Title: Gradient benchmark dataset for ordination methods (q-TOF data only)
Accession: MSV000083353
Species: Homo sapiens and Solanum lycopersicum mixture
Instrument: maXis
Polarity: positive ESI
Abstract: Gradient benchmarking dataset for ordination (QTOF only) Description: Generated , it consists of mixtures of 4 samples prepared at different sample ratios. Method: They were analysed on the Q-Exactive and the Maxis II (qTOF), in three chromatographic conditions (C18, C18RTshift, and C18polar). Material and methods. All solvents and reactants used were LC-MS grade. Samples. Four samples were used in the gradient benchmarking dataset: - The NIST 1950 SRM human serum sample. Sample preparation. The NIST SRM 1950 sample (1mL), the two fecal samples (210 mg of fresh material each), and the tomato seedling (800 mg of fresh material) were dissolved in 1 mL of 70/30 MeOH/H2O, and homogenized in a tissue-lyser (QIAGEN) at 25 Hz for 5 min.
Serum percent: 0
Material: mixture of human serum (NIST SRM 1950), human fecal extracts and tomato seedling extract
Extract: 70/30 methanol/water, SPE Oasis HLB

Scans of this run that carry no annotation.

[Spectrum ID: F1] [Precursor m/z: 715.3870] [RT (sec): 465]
   m/z (Th) rel_int (%)
    91.0387           7
   115.0401           4
   135.1149           5
   147.1149           5
   185.0436          10
   189.1215           6
   203.0565           5
   234.1937           5
   247.1312          14
   281.1793           6
   307.2242          14
   465.2128          57
   466.2102          11
   469.2820           7
   491.1946           5
   491.2633         100
   492.2646          36
   713.4125           5

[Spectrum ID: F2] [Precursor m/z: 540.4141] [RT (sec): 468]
   m/z (Th) rel_int (%)
   102.0889          10
   121.1005           8
   123.1156          20
   128.1028          10
   131.0859           5
   163.1080           6
   223.0620           7
   225.0383           7
   256.2624           9
   283.2663          66
   284.1798           5
   284.2672          20
   311.2940           6
   340.2484           5
   340.3200         100
   341.3266          23
   366.3431           7
   540.4201          21

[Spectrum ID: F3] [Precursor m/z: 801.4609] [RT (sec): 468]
   m/z (Th) rel_int (%)
   171.0313          18
   189.1294          18
   217.1125          25
   313.1846          19
   333.2008          51
   335.1772          18
   335.2529          21
   341.1302          19
   345.2370          20
   469.2652          18
   491.1919          19
   491.2620         100
   551.2793          29
   705.3635          17
   798.4827          20
   799.4568          48

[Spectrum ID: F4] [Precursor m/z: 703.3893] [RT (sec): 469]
   m/z (Th) rel_int (%)
    93.0665           9
   121.1015          15
   159.1171          10
   181.1231          16
   184.0713          14
   227.1254          10
   241.1482          11
   259.2061           9
   335.2630          19
   336.2711          11
   425.1793         100
   426.1826          17
   519.2955          67
   520.3000          13
   541.3513          13
   543.3577          18
   622.0338          14
   701.4532          10

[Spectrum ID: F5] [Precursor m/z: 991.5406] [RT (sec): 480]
   m/z (Th) rel_int (%)
   139.1087          52
   336.1259          54
   507.1376          53
   681.3456         100
   682.3635          92
   713.3315          78
   749.7552          58
   807.2103          60
   829.5269          63
   987.5244          56

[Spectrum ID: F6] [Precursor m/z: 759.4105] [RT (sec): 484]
   m/z (Th) rel_int (%)
    95.0848          13
    97.0274          22
   105.0705          15
   159.1127          16
   161.0971          17
   179.1044          17
   184.0715         100
   223.1347          13
   233.1900          14
   243.0866          17
   275.1993          28
   282.1836          13
   307.1961          21
   307.2281          84
   335.2550          17
   349.2321          18
   481.2086          47
   519.2903          50

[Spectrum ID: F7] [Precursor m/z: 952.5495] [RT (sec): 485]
   m/z (Th) rel_int (%)
   109.1001           9
   121.1000          12
   149.1280          10
   173.0412          11
   173.1309          17
   229.1432          33
   261.2234          16
   269.1744          25
   275.1994          23
   309.2015          17
   335.2570         100
   489.3556          25
   529.3874          51
   530.3903          10
   569.4194          36
   570.4174          12
   609.4622          14
   628.4741           9

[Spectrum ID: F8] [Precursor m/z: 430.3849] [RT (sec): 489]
   m/z (Th) rel_int (%)
   102.0958           4
   172.9535           5
   182.0764           4
   311.1894           4
   311.2948         100
   312.2986          22
   317.1772           4
   319.1953          13
   337.2055          18
   338.2048           4
   430.3814           4

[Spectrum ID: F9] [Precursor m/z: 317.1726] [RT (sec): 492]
   m/z (Th) rel_int (%)
   110.9725          35
   128.9837          43
   141.0263          39
   146.9969         100
   153.0254          42
   171.0353          49
   171.1181          46
   179.0218          45
   183.0253          49
   189.0425          49
   193.0354          31
   203.0561          57
   217.0694          56
   239.0912          46
   245.1022          52
   247.1022          35
   257.1089          38
   258.1136          42

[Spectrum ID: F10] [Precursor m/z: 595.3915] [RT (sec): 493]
   m/z (Th) rel_int (%)
   317.1784         100
   318.1810          21
   335.1889          55
   336.1912          11
   337.1985           2
   358.2022           3

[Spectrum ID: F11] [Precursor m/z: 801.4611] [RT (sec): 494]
   m/z (Th) rel_int (%)
   243.0826           5
   307.2268           6
   333.2026          34
   334.2070           4
   335.2556           4
   491.2617         100
   492.2664          23
   493.2615           6
   519.2823          13
   520.2664          14
   521.2687           5
   523.2523          13
   551.2853          33
   552.2803          10
   639.4235           5
   663.3709           6
   677.3903           5
   799.4628           8

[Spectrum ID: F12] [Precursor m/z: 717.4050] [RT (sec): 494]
   m/z (Th) rel_int (%)
   101.0218           7
   121.1026           7
   123.1129           6
   221.1117          10
   279.2294           7
   317.1777         100
   318.1790          16
   335.1899          50
   335.2598           9
   336.1937          17
   439.1912          43
   440.1977          10
   519.2899         100
   520.2916          39
   580.2685          15
   581.2721          13
   625.2623           6
   715.4049          27

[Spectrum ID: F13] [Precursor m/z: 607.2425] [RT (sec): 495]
   m/z (Th) rel_int (%)
   107.0848          11
   183.9783           8
   328.1158           9
   329.1486           8
   330.1292           7
   331.1588           9
   332.1475          16
   333.1513          16
   474.2075          10
   475.2084          11
   519.2401          49
   520.2464          18
   547.2338         100
   548.2395          40
   561.2621           8
   579.2626          77
   580.1608          11
   580.2628          29

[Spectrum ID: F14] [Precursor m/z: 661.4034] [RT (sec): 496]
   m/z (Th) rel_int (%)
   135.1136           6
   161.0800           5
   203.1430           8
   222.1110           8
   263.1357           7
   263.1477           8
   343.1779           6
   343.2231         100
   344.2235          16
   462.2555           8
   476.2789          14
   477.2814           8
   534.3297           5
   548.3344           5
   589.3494          17
   591.3814           5
   645.3884           5
   659.4031           5

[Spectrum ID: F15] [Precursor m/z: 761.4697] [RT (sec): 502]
   m/z (Th) rel_int (%)
   107.0839          11
   119.0838          15
   121.0998          12
   133.1008          12
   135.1129          12
   147.1195          13
   149.1308          10
   159.1173          11
   184.0713          26
   269.1728          23
   275.2019          15
   307.2264         100
   308.2294          19
   413.2138          12
   501.3529          32
   502.3568          15
   541.3893          14
   581.4120          10

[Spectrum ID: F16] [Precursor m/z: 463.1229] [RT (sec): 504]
   m/z (Th) rel_int (%)
   149.0465           4
   167.0549           7
   207.0329          16
   223.0640          46
   224.0604          10
   225.0428         100
   226.0438          16
   227.0242           7
   281.0526          20
   283.0329          11
   285.0106          24
   286.0069           4
   297.0839           4
   299.0609          87
   300.0647          25
   301.0613          11
   303.0288           4
   355.0703           7

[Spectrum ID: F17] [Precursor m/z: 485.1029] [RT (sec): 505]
   m/z (Th) rel_int (%)
   133.0629          25
   224.0660          43
   225.0423          81
   227.0414         100
   229.0433          29
   283.0525          63
   284.0398          32
   287.0195          29
   299.0647          37
   300.0715          26
   301.0667          89
   317.1769          48
   403.7583          25

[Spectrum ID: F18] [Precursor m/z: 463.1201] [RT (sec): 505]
   m/z (Th) rel_int (%)
   149.0448           4
   167.0538           6
   207.0309          12
   208.0308           2
   223.0633          45
   224.0639           7
   225.0421         100
   226.0430          16
   227.0386           9
   266.9973           3
   281.0514          20
   282.0539           3
   283.0306          10
   285.0101          15
   299.0612          89
   300.0630          23
   301.0580          13
   355.0682           7

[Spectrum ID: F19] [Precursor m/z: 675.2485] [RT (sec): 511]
   m/z (Th) rel_int (%)
   184.0719          18
   309.2338           6
   347.2544           6
   513.1779          20
   525.2230           6
   557.2445          23
   558.2371          16
   559.2338           7
   588.2538          11
   589.2610           6
   600.2107           6
   615.2460         100
   616.2457          51
   617.2450          25
   618.2528          11
   643.2521          17
   644.2393           5
   645.2507           7

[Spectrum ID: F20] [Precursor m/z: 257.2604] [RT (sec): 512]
   m/z (Th) rel_int (%)
    88.0721          56
   102.0909         100
   115.9628          74
   116.1073          44
   158.1677          38
   200.2077          42
   228.8941          48
   249.8554          40

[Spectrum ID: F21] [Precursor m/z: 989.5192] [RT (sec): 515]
   m/z (Th) rel_int (%)
   261.2225          49
   281.1796          32
   291.1865          32
   365.1557          41
   681.3574         100
   682.3396          42

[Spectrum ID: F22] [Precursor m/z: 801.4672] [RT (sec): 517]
   m/z (Th) rel_int (%)
   139.0726           2
   173.0985           2
   184.0714           5
   234.9511           2
   266.9974           2
   304.2648           2
   305.1728           4
   369.1653           3
   437.1912           3
   475.3250           2
   491.2639           3
   519.2877          12
   520.2960           4
   521.2963           2
   523.2488          17
   639.4104           3
   799.4554           6
   801.4766         100

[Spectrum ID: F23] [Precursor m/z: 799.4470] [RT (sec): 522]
   m/z (Th) rel_int (%)
    91.0530           4
   147.1132           6
   184.0740          10
   259.0836           3
   304.2646           4
   311.1615           4
   331.1920           3
   335.2517           4
   369.1903           5
   491.2597          32
   492.2663           4
   519.2948           8
   520.3030           3
   523.2540          15
   549.2676           5
   550.2682           4
   797.4612           5
   799.4564         100

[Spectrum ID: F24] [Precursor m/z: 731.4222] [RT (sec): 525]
   m/z (Th) rel_int (%)
   105.0726          25
   109.0287          20
   123.0854          21
   123.1153          23
   184.0650          23
   267.1266          21
   307.2266          21
   453.2019          26
   454.2130          49
   519.2953         100
   520.2906          51
   622.0300          21
   701.3224          21

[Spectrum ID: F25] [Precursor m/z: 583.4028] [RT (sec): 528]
   m/z (Th) rel_int (%)
   119.0834          49
   121.0999          39
   143.0861          33
   145.1002          41
   157.1006          63
   159.1152          51
   165.0914          69
   171.1164          60
   173.1310          35
   183.1162          36
   185.1315          57
   195.1140          41
   197.1317          55
   199.1478          45
   209.1304          58
   221.1526         100
   223.1472          39
   583.4108          38

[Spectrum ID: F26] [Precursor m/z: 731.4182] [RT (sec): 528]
   m/z (Th) rel_int (%)
   125.0588           8
   161.1317          13
   184.0742          11
   190.9636           8
   235.1305          13
   243.0851          20
   262.2245          10
   269.1147           9
   269.1750          10
   307.2229          11
   335.2448          13
   341.2037           8
   453.2112          67
   454.2138          22
   519.2930         100
   520.2913          12
   569.3813          10
   585.4535           9

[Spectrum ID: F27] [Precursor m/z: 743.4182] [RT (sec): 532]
   m/z (Th) rel_int (%)
   125.0570          11
   135.1188          12
   143.0886          15
   147.1150          13
   171.1197          11
   184.0725          11
   208.1470          14
   223.0891          11
   243.0851          12
   247.1328          12
   313.2080          35
   331.2145          20
   335.2601          27
   415.2360          31
   465.2083          94
   466.2047          23
   519.2916         100
   520.3016          29

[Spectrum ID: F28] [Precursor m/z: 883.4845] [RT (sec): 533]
   m/z (Th) rel_int (%)
   239.2384          15
   281.1873          15
   314.2728          12
   317.0558          16
   322.1243          19
   367.1752          12
   519.3937          14
   553.2719          12
   624.3788          13
   627.2645         100
   627.4606          12
   628.2683          21
   659.3577          86
   660.3677          20
   721.4492          25
   722.4636          18
   743.4326          23

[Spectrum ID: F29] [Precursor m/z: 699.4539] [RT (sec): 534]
   m/z (Th) rel_int (%)
    95.0849           6
   133.1003           6
   147.1164          16
   161.1315          13
   171.1120          15
   189.1268          11
   207.1355          44
   281.1757          60
   282.1788           8
   307.1799           6
   313.2750         100
   314.2761          20
   315.2863           5
   335.2616           5
   519.4046          49
   520.4152          18
   622.0348          11
   667.2697           7

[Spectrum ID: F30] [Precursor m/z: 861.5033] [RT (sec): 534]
   m/z (Th) rel_int (%)
    91.0515           3
    93.0685           6
   105.0668           3
   145.1004           3
   147.1148          10
   161.1300           5
   171.1164          14
   189.1280           7
   207.1372          34
   208.1411           5
   281.1734          81
   282.1767          15
   313.2734         100
   314.2776          23
   315.2809           4
   519.4041          92
   520.4086          40
   521.4097           9

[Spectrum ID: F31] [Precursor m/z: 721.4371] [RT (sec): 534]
   m/z (Th) rel_int (%)
    93.0690           8
   105.0681           8
   107.0842           7
   109.1006           6
   121.0998           9
   147.1167          29
   161.1310          15
   171.1155          19
   189.1258          14
   207.1372          37
   208.1419           9
   261.2203          16
   281.1739          67
   282.1786          17
   335.2579         100
   336.2617          32
   541.3896          75
   542.3896          27

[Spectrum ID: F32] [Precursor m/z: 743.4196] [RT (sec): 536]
   m/z (Th) rel_int (%)
   107.0838           8
   109.1005           6
   147.1144           6
   161.1323           5
   185.0434           6
   207.1352           5
   243.0870           7
   247.1275          11
   261.2209          15
   281.1678           7
   291.1910           5
   335.2596          15
   465.2091          69
   466.2137          27
   467.2145           5
   519.2950         100
   520.2989          21
   581.3760           5

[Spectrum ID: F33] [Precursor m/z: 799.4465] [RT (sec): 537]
   m/z (Th) rel_int (%)
    97.0272           3
   171.1101           4
   184.0719           7
   307.2255           9
   331.1888          18
   332.1891           5
   366.2255           3
   491.2582         100
   492.2628          28
   493.2607           7
   524.2476           5
   549.2650          31
   550.2741           6
   551.2659           5
   638.4069           6
   671.4813           3
   743.4443           8
   744.4306           5

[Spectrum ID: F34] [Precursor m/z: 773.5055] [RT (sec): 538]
   m/z (Th) rel_int (%)
   107.0853          17
   119.0848          16
   121.0990          17
   133.0992          34
   147.1144          21
   159.1146          19
   161.1319          22
   175.1481          24
   184.0724          25
   241.1943          29
   259.2056          67
   291.1945          24
   307.2252          29
   333.2408          32
   335.2577         100
   336.2620          32
   611.4656          66
   612.4694          22

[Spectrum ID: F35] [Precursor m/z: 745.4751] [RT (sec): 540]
   m/z (Th) rel_int (%)
   121.0996           9
   123.1118           6
   133.0983          15
   135.1147           6
   159.1165           8
   241.1989           6
   257.1951           7
   259.2047          27
   260.2100          10
   307.2230          28
   333.2429           9
   335.2552          10
   465.2187          16
   466.2033           6
   519.2982          13
   583.4365          34
   584.4395          11
   743.4356         100

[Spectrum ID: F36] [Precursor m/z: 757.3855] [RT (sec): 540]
   m/z (Th) rel_int (%)
   184.0741          35
   187.1524           6
   239.0910           6
   247.1228           6
   269.0987          13
   291.1796           6
   307.2244           6
   365.2355           5
   387.2390           7
   409.2167          11
   423.9059           5
   471.2318           6
   511.2855          38
   512.2947          13
   597.4174           6
   645.4737           8
   757.3956         100

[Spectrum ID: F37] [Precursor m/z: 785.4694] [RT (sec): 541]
   m/z (Th) rel_int (%)
   123.0830           5
   125.0641           7
   133.0979           5
   184.0723         100
   185.0399           5
   185.0734          10
   203.0490           5
   214.0082           5
   273.1835           5
   491.2610          19
   492.2653           6
   520.6448           5
   535.2703           6
   535.3079           8
   783.4816           5
   785.4760          89

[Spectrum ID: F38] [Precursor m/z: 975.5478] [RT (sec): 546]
   m/z (Th) rel_int (%)
   121.1018          19
   307.2328          20
   614.8771          16
   681.3511          62
   682.3555          48
   695.3389          19
   697.3336          92
   698.3462          45
   763.7567          18
   813.4927          19
   814.5209          23
   973.5504         100

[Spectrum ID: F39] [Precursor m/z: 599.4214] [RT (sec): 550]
   m/z (Th) rel_int (%)
   107.0849           8
   121.0994           8
   143.0858          10
   145.1000          10
   157.0978          13
   159.1160           9
   165.0896          19
   185.1317           9
   197.1307          10
   203.1412          15
   207.1376           9
   221.1524          33
   233.1503           9
   255.1739           9
   319.1939          28
   337.2044         100
   338.2084          19
   352.2406          11

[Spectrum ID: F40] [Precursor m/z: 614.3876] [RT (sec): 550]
   m/z (Th) rel_int (%)
   123.0772          12
   131.0849          11
   171.1148          12
   173.1286          10
   197.1338          11
   208.1343           9
   211.1471          13
   221.1503          15
   235.1337           9
   277.0865          12
   278.0917          14
   295.0958          10
   332.1491          12
   334.1609         100
   335.1649          92
   336.1699          20
   337.1716          18
   352.1812          11

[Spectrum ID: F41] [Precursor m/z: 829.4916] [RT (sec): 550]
   m/z (Th) rel_int (%)
   223.0914          10
   243.0774          15
   275.1164           8
   333.2047          23
   491.2661          12
   497.3245          11
   519.2954         100
   520.2952          19
   551.2825          49
   552.2864          15
   566.5392          16
   567.5723          10
   663.3120           8
   663.3610          20
   743.4330          11
   744.4809           8
   827.5009          26
   827.5485          40

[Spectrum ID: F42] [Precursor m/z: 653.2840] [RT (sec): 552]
   m/z (Th) rel_int (%)
   237.1437           4
   396.1409           3
   454.1775           4
   474.2067           4
   475.2064           4
   487.1808           3
   502.2354           3
   515.2083           5
   533.2553           4
   547.2248           5
   561.2499         100
   562.2509          31
   563.2630           8
   589.2378          12
   590.2314           6
   621.2690          42
   622.2728          28
   623.2623           4

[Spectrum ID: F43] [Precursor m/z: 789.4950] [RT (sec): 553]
   m/z (Th) rel_int (%)
   109.0969           6
   121.0999           8
   135.1168           8
   147.1182           9
   157.0573           6
   184.0737         100
   203.1405           6
   257.1901           6
   261.2232           6
   275.1967          28
   276.2114           9
   335.2564          38
   336.2627           7
   337.2722           6
   349.2429          10
   609.4603          14
   610.4603          10
   627.4598          10

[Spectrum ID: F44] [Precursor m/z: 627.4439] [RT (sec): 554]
   m/z (Th) rel_int (%)
   111.1156           7
   117.0652           6
   121.0958           5
   145.0988           5
   173.1324           7
   203.1421           5
   211.0826           5
   213.1709           6
   220.1846           5
   227.1261           7
   275.1956          11
   335.2600          13
   416.9832           8
   477.9954           6
   541.0005           6
   542.0192          16
   624.0328         100
   625.0400          15

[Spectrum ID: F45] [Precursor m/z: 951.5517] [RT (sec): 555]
   m/z (Th) rel_int (%)
   119.0876           3
   121.0995           5
   147.1174           4
   163.1115           4
   201.1626           5
   219.1738          84
   220.1769          16
   261.2208           6
   275.1986          30
   276.1988           9
   313.2744           4
   335.2570         100
   336.2618          22
   349.2343          34
   350.2336           7
   609.4488          65
   610.4518          30
   611.4594           6

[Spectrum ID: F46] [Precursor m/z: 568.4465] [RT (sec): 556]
   m/z (Th) rel_int (%)
    95.0830           6
    96.0897           6
   105.0697          10
   123.1150          27
   147.1235           7
   193.0994           8
   197.1157           7
   260.1803           6
   283.2643           6
   284.2928          15
   289.1474           8
   311.2906          34
   312.2928          12
   328.3196           8
   367.1650           6
   368.3497         100
   369.3588          22
   370.3177           6

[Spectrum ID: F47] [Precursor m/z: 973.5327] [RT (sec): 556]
   m/z (Th) rel_int (%)
   115.9645          14
   137.0953          13
   276.2060          16
   335.2542          17
   546.5243          14
   587.4622          14
   681.3563          52
   695.3192          24
   811.5095          20
   969.5710          95
   970.5860         100
   971.5715          35

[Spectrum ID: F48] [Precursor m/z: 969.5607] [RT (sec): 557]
   m/z (Th) rel_int (%)
   133.0969           6
   219.1739          20
   275.2029           6
   335.2590          35
   349.2365          12
   609.4550          30
   609.5137           6
   610.4468           6
   681.3377          10
   713.3376           9
   969.5746         100

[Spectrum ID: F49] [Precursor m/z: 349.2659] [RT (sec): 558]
   m/z (Th) rel_int (%)
   109.0982           4
   123.0796          10
   167.1455           5
   175.1473           4
   179.1416         100
   180.1452          11
   222.8820           4
   262.0114           5
   349.2695          10

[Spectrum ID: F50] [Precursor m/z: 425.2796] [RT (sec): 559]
   m/z (Th) rel_int (%)
   147.0848          63
   317.1786          61
   349.1668         100

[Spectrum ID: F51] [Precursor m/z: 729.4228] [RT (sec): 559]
   m/z (Th) rel_int (%)
   133.0987           7
   137.0587          53
   137.0963           8
   161.1324           9
   165.0965           8
   175.1098          10
   184.0700          12
   231.1787          15
   249.1425          12
   249.1841          42
   267.1584           8
   277.1797         100
   278.1827          22
   279.1881           7
   295.1868          14
   609.2750           8
   613.4423          62
   614.4601          26

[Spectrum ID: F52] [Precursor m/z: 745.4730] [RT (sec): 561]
   m/z (Th) rel_int (%)
   121.0998          21
   133.1001          25
   135.1142          18
   145.1002          16
   147.1154          19
   161.1331          17
   171.1157          12
   175.1483          13
   213.1633          13
   231.1746          17
   241.1931          33
   259.2051          84
   307.2273         100
   308.2301          17
   333.2419          46
   335.2566          15
   583.4352          91
   584.4401          32

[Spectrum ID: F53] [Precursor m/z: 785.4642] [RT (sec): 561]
   m/z (Th) rel_int (%)
   107.0820           6
   119.0832           7
   184.0728          64
   185.0438           5
   259.2089           7
   275.1985          11
   307.2297           7
   317.2106           5
   335.2541          11
   349.2309           5
   469.2918           6
   491.2621         100
   492.2643          22
   493.2679           4
   507.2581           6
   535.2875          38
   536.2933          12
   609.4432           5

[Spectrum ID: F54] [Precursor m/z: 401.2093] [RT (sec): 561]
   m/z (Th) rel_int (%)
    93.0695          14
   105.0690           8
   115.9620          23
   116.9797           9
   119.0835           7
   131.0846           7
   131.9715          11
   134.1082           8
   150.9586          10
   158.9952          12
   171.0002           8
   171.1366         100
   259.1957          10
   289.1472          19
   305.1219           8
   307.1539          17
   317.1844           9
   333.1781          15

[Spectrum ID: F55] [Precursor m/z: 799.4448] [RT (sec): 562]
   m/z (Th) rel_int (%)
   125.0600          19
   184.0701          39
   213.1604          21
   245.0669          20
   251.1060          24
   259.1092          19
   303.1578          59
   313.2700          21
   339.2066          21
   349.1248          25
   519.2982         100
   521.2581          37
   637.4255          23

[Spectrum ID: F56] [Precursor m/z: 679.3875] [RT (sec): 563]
   m/z (Th) rel_int (%)
   119.0863          10
   135.1144          10
   184.0729         100
   185.0754           7
   185.1240           6
   221.1140           8
   247.1318           5
   301.2178           6
   314.2889           5
   335.2614           7
   401.2624           5
   423.2314           6
   490.4427           5
   508.5042          21

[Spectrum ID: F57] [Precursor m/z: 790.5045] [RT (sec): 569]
   m/z (Th) rel_int (%)
   105.0693          11
   145.0996          12
   165.1251          10
   184.0730          30
   185.0752          10
   261.2230          12
   269.1736          12
   275.1988          12
   309.2061          19
   335.2567         100
   336.2594          22
   349.2400          10
   529.3871          29
   530.3947          10
   569.4210          18
   609.4453          20
   786.4857          13
   787.4865          46

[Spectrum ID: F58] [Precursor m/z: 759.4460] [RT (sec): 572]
   m/z (Th) rel_int (%)
    91.0559           7
   111.0803           7
   117.0678           7
   121.1022          12
   145.1009           8
   149.1268           8
   159.1164           7
   173.0415          20
   174.0459           8
   184.0730         100
   253.1441          15
   275.1917           9
   307.2273          49
   308.2277          13
   347.2176           6
   581.4175          11
   597.4152           8
   647.4813          17

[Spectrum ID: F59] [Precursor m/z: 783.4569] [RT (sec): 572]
   m/z (Th) rel_int (%)
   107.0804           8
   133.0980          14
   147.1095          11
   184.0719         100
   185.0398           7
   214.1632          12
   231.1746          10
   267.0929           7
   289.1744          11
   307.2293           9
   491.2611          14
   507.2564          87
   508.2583          14
   519.2932          52
   520.2935          10
   535.2771           8
   781.4549           8
   783.4677          70

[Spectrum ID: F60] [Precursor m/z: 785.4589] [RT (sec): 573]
   m/z (Th) rel_int (%)
    81.0706           5
   127.0358           5
   133.1017           9
   184.0718         100
   185.0721           5
   229.1411           6
   231.1754           5
   257.1894           6
   275.2043           9
   335.2555          13
   491.2562          10
   507.2569          58
   508.2559          15
   519.2932          37
   520.2968          13
   529.3898           8
   533.2611           6
   783.4604          43

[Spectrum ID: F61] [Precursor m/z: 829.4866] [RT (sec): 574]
   m/z (Th) rel_int (%)
   269.1720           7
   333.2044          25
   335.2591          13
   336.2586           8
   339.1855           9
   413.2228          10
   497.3334           6
   507.4043          20
   508.3925           7
   519.2933         100
   520.2943          25
   521.2990          13
   551.2774          42
   552.2819          11
   663.3669           8
   667.4671           8
   731.4350          10
   827.5067           6

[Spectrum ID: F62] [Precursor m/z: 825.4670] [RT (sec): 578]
   m/z (Th) rel_int (%)
   227.1226          11
   255.1556          11
   261.2199          13
   275.1984          13
   335.2606          30
   349.2319          14
   391.1687          13
   519.2971          53
   529.3864          18
   531.4109          14
   551.2804          29
   566.5419          20
   569.5621          11
   667.4470          11
   825.4779         100

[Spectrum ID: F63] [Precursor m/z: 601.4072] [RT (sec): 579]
   m/z (Th) rel_int (%)
   105.0693          17
   121.0996          19
   133.0990          15
   147.1151          16
   149.0975          16
   159.1164          17
   165.0875          29
   171.1160          22
   181.1229          24
   183.1162          24
   185.1323          24
   191.1404          16
   197.1324          16
   203.1473          35
   209.1346          16
   221.1528         100
   223.1479          22
   337.2197          23

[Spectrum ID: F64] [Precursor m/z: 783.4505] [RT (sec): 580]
   m/z (Th) rel_int (%)
    97.0269           6
   124.9994           5
   133.1009           5
   184.0735         100
   273.1833           5
   287.1634          12
   289.1801           5
   305.2105           4
   315.1878           6
   491.2610          24
   492.2666           9
   505.2429          12
   506.2467           5
   507.2604          13
   519.2959          12
   520.3057           5
   533.2761          12
   780.5296           4

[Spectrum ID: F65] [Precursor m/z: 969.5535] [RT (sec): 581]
   m/z (Th) rel_int (%)
   713.3153          61
   830.5048          48
   967.5668         100

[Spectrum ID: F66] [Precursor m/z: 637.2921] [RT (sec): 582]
   m/z (Th) rel_int (%)
   147.1148           8
   239.0465           5
   295.1045           5
   337.0250          34
   338.0279           5
   393.0863          41
   394.0914           7
   469.1188          12
   479.2428           4
   525.1800          39
   526.1838          12
   537.2512           3
   552.2709          24
   553.2759           8
   579.2672           4
   581.2444         100
   582.2472          31
   583.2474           6

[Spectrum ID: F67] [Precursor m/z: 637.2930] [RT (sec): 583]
   m/z (Th) rel_int (%)
   147.1158          13
   239.0466           8
   295.1125           3
   337.0238          47
   338.0265           8
   393.0864          53
   394.0887           7
   469.1183          10
   470.1220           3
   525.1815          46
   526.1855          13
   527.1902           3
   552.2753          10
   553.2737           3
   579.2626           2
   581.2434         100
   582.2455          31
   583.2475           6

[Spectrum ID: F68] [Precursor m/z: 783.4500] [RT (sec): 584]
   m/z (Th) rel_int (%)
   127.0382           5
   184.0729          35
   305.2145           6
   307.2269           6
   315.1932          31
   316.1931          10
   335.2572          10
   349.1631           6
   491.2627         100
   492.2707          23
   493.2639           5
   507.2579          34
   508.2643           6
   519.2931          30
   520.2897           5
   533.2718          42
   534.2744          13
   621.4168           6

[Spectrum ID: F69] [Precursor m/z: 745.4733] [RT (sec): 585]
   m/z (Th) rel_int (%)
   121.0996          20
   133.0983          25
   135.1156          18
   145.0996          17
   147.1164          33
   171.1188          21
   175.1127          11
   187.1457          12
   203.1780          18
   213.1624          37
   231.1727          59
   305.2119          29
   335.2586          42
   336.2630          19
   465.2189          14
   565.4268          10
   583.4375         100
   584.4452          43

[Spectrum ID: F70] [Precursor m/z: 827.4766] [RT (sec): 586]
   m/z (Th) rel_int (%)
   109.0318          26
   155.0430          31
   184.0687          34
   292.1968          28
   331.1946          48
   335.2503          29
   469.2036          22
   519.2957         100
   520.2915          31
   549.2637          47
   551.2865          29
   566.5548          51
   567.5689          36
   825.5020          34

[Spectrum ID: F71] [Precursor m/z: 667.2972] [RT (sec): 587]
   m/z (Th) rel_int (%)
   150.1405           5
   235.1608           7
   547.2469           9
   575.2639         100
   576.2634          40
   577.2761           7
   580.2552           5
   589.2615           6
   603.2565           8
   622.0289          43
   623.0272           5
   635.2877          35
   636.3000          11

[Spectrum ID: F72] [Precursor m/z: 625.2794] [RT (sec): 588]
   m/z (Th) rel_int (%)
   331.9538           2
   393.9690           3
   415.9753           3
   455.9865           3
   475.9928           4
   477.9903           6
   531.2386           4
   540.0070          14
   541.0085           4
   549.2498           5
   558.0181           5
   559.2322           3
   591.2606           5
   592.2660           2
   622.0287         100
   623.0318          28
   623.2876           9

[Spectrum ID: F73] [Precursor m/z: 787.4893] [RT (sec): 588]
   m/z (Th) rel_int (%)
   175.1512           4
   184.0732         100
   185.0722          11
   227.1317           4
   275.1966           4
   287.1713           4
   313.2723           7
   335.2580          14
   491.2634           7
   507.2546           4
   508.2594           5
   519.2906           6
   769.4901           4
   783.4544           8
   784.3802           4
   784.4674          21
   785.4804          44
   787.4819          11

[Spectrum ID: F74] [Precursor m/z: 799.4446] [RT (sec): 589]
   m/z (Th) rel_int (%)
   157.1025          22
   184.0451          21
   184.0721          65
   303.1603          21
   324.0969          25
   423.1623          32
   519.2900         100
   521.2448          37
   637.3956          32
   781.4498          64
   782.4490          38
   797.4555          29
